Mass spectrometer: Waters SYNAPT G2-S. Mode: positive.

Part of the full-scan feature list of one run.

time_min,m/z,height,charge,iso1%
12.68,949.714,2.4e2,-,-
12.68,512.416,2.4e2,-,-
12.69,767.666,3.5e2,-,-
12.69,631.491,2.4e2,-,-
12.70,926.697,3.5e2,-,-
12.70,857.611,2.6e2,-,-
12.70,792.566,2.5e2,-,-
12.70,945.725,2.5e2,-,-
12.70,927.707,5.4e2,-,-
12.70,787.583,4.8e2,-,-
12.70,942.728,3.4e2,-,-
12.70,885.713,3.4e2,-,-
12.70,599.502,2.6e2,-,-
12.71,301.286,4.7e2,-,-
12.71,812.537,3.4e2,-,-
12.71,325.214,2.9e2,-,-
12.71,419.317,2.5e2,-,-
12.71,459.349,2.4e2,-,-
12.71,603.536,4.8e2,-,-
12.71,630.625,4.2e2,-,-
12.71,679.481,4.2e2,-,-
12.71,615.497,3.4e2,-,-
12.71,290.087,4.2e2,-,-
12.71,329.317,3.6e2,-,-
12.71,139.124,3.1e2,-,-
12.71,491.374,2.8e2,-,-
12.71,282.280,2.5e2,-,-
12.72,622.792,4.8e2,-,-
12.72,531.237,4.4e2,-,-
12.72,618.617,4.2e2,-,-
12.72,799.543,2.6e2,-,-
12.72,281.246,2.4e2,-,-
12.72,632.564,2.3e2,-,-
12.72,678.480,4.2e2,-,-
12.72,813.602,3.7e2,-,-
12.72,603.321,3.4e2,-,-
12.72,388.394,3.2e2,-,-
12.72,930.709,2.9e2,-,-
12.72,817.580,2.7e2,-,-
12.72,887.731,2.7e2,-,-
12.72,617.510,2.3e2,-,-
12.72,943.723,4.4e2,-,-
12.72,384.334,4.3e2,-,-
12.72,517.692,3.8e2,-,-
12.72,124.087,3.8e2,-,-
12.72,531.230,3.5e2,-,-
12.72,945.780,3.0e2,-,-
12.72,605.473,3.0e2,-,-
12.72,195.122,2.9e2,-,-
12.72,810.560,2.5e2,-,-
12.72,469.332,2.3e2,-,-
12.72,834.610,2.3e2,-,-
12.73,441.297,4.7e2,-,-
12.73,853.649,3.6e2,-,-
12.73,468.389,3.3e2,-,-
12.73,793.671,3.3e2,1,74
12.73,351.259,3.2e2,-,-
12.73,598.490,3.2e2,-,-
12.73,417.337,3.1e2,-,-
12.73,531.256,2.9e2,-,-
12.73,614.480,2.8e2,-,-
12.73,937.746,2.8e2,-,-
12.73,413.324,4.8e2,-,-
12.74,1131.784,4.7e2,-,-
12.74,515.263,4.0e2,-,-
12.74,304.301,2.9e2,-,-
12.74,859.578,2.4e2,-,-
12.74,427.308,3.9e2,-,-
12.74,413.295,3.2e2,-,-
12.74,761.591,3.1e2,-,-
12.74,991.725,2.3e2,-,-
12.74,931.750,2.3e2,-,-
12.76,354.284,2.9e2,-,-
12.78,367.335,2.6e2,-,-
12.78,783.568,2.4e2,-,-
12.79,926.696,3.3e2,-,-
12.79,928.740,2.8e2,-,-
12.79,954.739,3.2e2,-,-
12.79,192.159,3.2e2,-,-
12.79,788.600,2.6e2,-,-
12.79,883.700,2.6e2,-,-
12.79,453.396,2.5e2,-,-
12.79,997.687,2.3e2,-,-
12.80,942.716,4.3e2,-,-
12.80,268.261,4.0e2,-,-
12.80,601.304,3.6e2,-,-
12.80,140.002,3.5e2,-,-
12.80,570.458,3.1e2,-,-
12.80,732.548,3.0e2,-,-
12.80,702.537,2.9e2,-,-
12.80,465.357,2.4e2,-,-
12.80,909.713,5.7e2,-,-
12.80,731.432,4.3e2,-,-
12.80,953.744,3.3e2,-,-
12.80,1189.523,2.6e2,-,-
12.80,194.118,2.3e2,-,-
12.81,793.676,4.7e2,1,58
12.81,787.604,4.2e2,-,-
12.81,799.567,3.3e2,-,-
12.81,341.305,3.0e2,-,-
